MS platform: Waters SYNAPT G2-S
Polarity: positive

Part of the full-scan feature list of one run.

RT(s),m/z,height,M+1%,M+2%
663,176.147,1.2e3,-,-
663,840.911,7.4e2,82,-
664,755.342,7.9e2,58,-
664,144.618,5.6e2,-,-
664,307.161,4.7e2,-,-
665,355.154,5.9e2,-,-
667,250.093,8.6e2,-,-
667,298.096,5.8e2,-,-
668,484.275,6.3e2,28,-
668,611.183,5.9e2,-,-
668,291.155,5.6e2,-,-
669,515.537,6.5e2,-,-
669,300.155,5.5e2,-,-
670,242.642,9.9e2,25,-
670,736.175,8.3e2,37,-
670,505.238,5.7e2,-,-
671,369.249,1.7e3,-,-
672,724.339,4.6e2,-,-
675,601.255,5.2e2,-,-
675,370.253,4.7e2,-,-
676,459.201,8.7e2,35,-
676,762.218,5.1e2,-,-
679,578.265,9.5e2,80,-
680,189.160,8.7e2,-,-
680,487.157,8.3e2,-,-
681,486.502,1.3e3,-,-
681,673.227,5.9e2,-,-
682,846.305,1.2e3,40,17
682,274.213,4.7e2,-,-
682,649.218,4.6e2,-,-
682,118.086,4.5e2,-,-
683,829.279,8.8e2,52,-
684,643.257,4.5e2,-,-
685,833.239,1.2e3,-,-
685,210.112,6.7e2,-,-
685,435.196,6.6e2,-,-
687,687.199,6.3e2,-,-
687,208.169,5.6e2,-,-
688,761.218,8.7e2,-,-
689,236.149,1.4e3,-,-
689,240.268,1.4e3,-,-
689,239.111,5.1e2,-,-
692,284.331,1.1e3,-,-
692,835.234,6.4e2,-,-
692,413.211,6.2e2,-,-
692,298.187,5.1e2,-,-
692,810.373,4.7e2,-,-
694,707.348,5.5e2,-,-
695,317.150,1.5e3,13,-
695,459.474,6.7e2,-,-
695,381.147,5.1e2,-,-
695,317.049,4.9e2,-,-
696,567.057,1.9e3,18,12
696,551.083,1.5e3,-,-
696,381.065,1.2e3,-,-
696,363.055,7.7e2,-,-
697,443.722,5.9e2,-,-
697,240.232,5.1e2,-,-
698,206.151,2.5e3,-,-
699,458.471,1.6e3,-,-
699,834.238,1.2e3,-,-
699,468.079,5.7e2,-,-
700,468.072,4.9e2,-,-
701,667.222,5.0e2,-,-
702,341.003,8.6e2,-,-
704,832.241,1.3e3,-,-
705,325.160,2.0e3,15,-
705,268.300,7.7e2,-,-
705,591.940,5.8e2,142,-
705,835.236,5.4e2,-,-
705,186.022,4.8e2,-,-
706,649.216,6.6e2,-,-
706,163.107,5.2e2,-,-
707,667.227,1.2e3,35,-
707,487.159,9.4e2,23,-
708,283.128,9.6e2,-,-
708,616.258,6.9e2,-,-
708,206.654,6.5e2,37,-
709,189.161,5.2e2,-,-
709,229.154,4.8e2,-,-
710,833.247,6.2e2,-,-
711,315.083,1.3e3,16,-
712,761.218,6.8e2,-,-
713,375.097,4.7e2,-,-
714,299.149,2.1e3,-,-
714,288.227,1.8e3,22,-
714,334.337,1.4e3,-,-
714,138.055,4.4e2,-,-
716,279.093,6.4e2,-,-
716,388.392,4.5e2,-,-
718,753.380,9.6e2,75,-
718,313.139,7.4e2,-,-
718,227.110,6.7e2,-,-
719,573.192,6.4e2,-,-
719,502.590,4.7e2,61,-
720,793.373,1.3e3,71,-
720,124.087,5.4e2,-,-
721,299.109,1.3e3,-,-
723,253.154,5.3e2,-,-
724,401.120,1.0e3,-,-
724,206.045,6.6e2,-,-
725,126.055,1.5e3,-,-
725,761.210,5.3e2,66,-
726,835.242,5.2e2,-,-
728,136.062,1.0e3,-,-
729,217.045,7.2e2,-,-
729,261.052,5.5e2,-,-
729,155.044,4.6e2,-,-
730,495.099,1.2e3,-,-
730,626.283,5.8e2,-,-
730,279.063,4.5e2,-,-
732,759.219,1.6e3,-,-
732,801.370,6.5e2,87,-
733,385.145,6.6e2,-,-
733,761.218,5.9e2,-,-
734,433.975,5.4e2,-,-
735,654.797,5.2e2,-,-
735,659.230,5.0e2,-,-
735,471.182,4.8e2,-,-
737,212.237,4.7e2,-,-
740,115.715,4.7e2,-,-
741,487.211,2.1e3,-,-
741,115.439,7.1e2,-,-
741,182.086,4.5e2,-,-
742,115.480,8.9e2,-,-
742,115.825,8.8e2,-,-
742,115.462,8.1e2,-,-
742,182.134,7.8e2,-,-
744,182.102,9.4e2,-,-
744,182.126,9.0e2,-,-
744,115.755,6.8e2,-,-
744,182.789,6.3e2,-,-
744,182.942,5.9e2,-,-
744,115.726,5.3e2,-,-
744,611.184,5.2e2,-,-
744,115.235,4.9e2,-,-
744,182.322,4.5e2,-,-
745,115.454,1.2e3,-,-
745,115.875,7.9e2,-,-
745,115.395,7.8e2,-,-
745,115.982,6.5e2,-,-
745,115.197,6.0e2,-,-
746,115.353,1.4e3,-,-
746,115.330,1.1e3,-,-
746,182.145,1.0e3,-,-
746,182.768,9.6e2,-,-
746,115.313,8.7e2,-,-
746,182.809,8.5e2,-,-
746,182.883,7.9e2,-,-
746,182.258,7.7e2,-,-
746,115.215,6.6e2,-,-
746,115.363,6.2e2,-,-
746,115.882,6.0e2,-,-
746,182.001,6.0e2,-,-
746,564.137,4.6e2,-,-
746,118.369,4.6e2,-,-
747,115.779,1.7e3,-,-
747,182.168,1.4e3,-,-
747,115.409,1.4e3,-,-
747,115.765,1.4e3,-,-
747,182.215,1.2e3,-,-
747,182.700,1.2e3,-,-
747,115.327,1.2e3,-,-
747,182.190,1.1e3,-,-
747,115.248,9.6e2,-,-
747,182.154,9.3e2,-,-
747,115.358,9.0e2,-,-
747,115.308,8.5e2,-,-
747,116.012,7.9e2,-,-
747,182.024,7.7e2,-,-
747,182.375,6.4e2,-,-
747,115.802,6.3e2,-,-
747,182.638,6.2e2,-,-
747,182.330,5.8e2,-,-
747,118.307,5.3e2,-,-
747,117.859,4.6e2,-,-
748,115.342,1.2e3,-,-
748,115.295,1.2e3,-,-
748,115.930,1.1e3,-,-
748,115.366,1.1e3,-,-
748,115.856,1.0e3,-,-
748,115.232,9.8e2,-,-
748,182.737,9.4e2,-,-
748,115.830,8.9e2,-,-
748,115.898,8.5e2,-,-
748,115.444,8.1e2,-,-
748,182.650,8.1e2,49,-
748,182.933,7.9e2,-,-
748,115.284,7.9e2,-,-
748,115.496,7.6e2,-,-
748,182.842,7.4e2,-,-
748,115.698,7.4e2,-,-
748,182.185,7.2e2,-,-
748,182.906,6.4e2,-,-
748,181.986,6.3e2,-,-
748,115.605,5.8e2,-,-
748,116.021,5.2e2,-,-
748,115.989,4.7e2,-,-
749,115.608,1.7e3,-,-
749,182.760,1.3e3,-,-
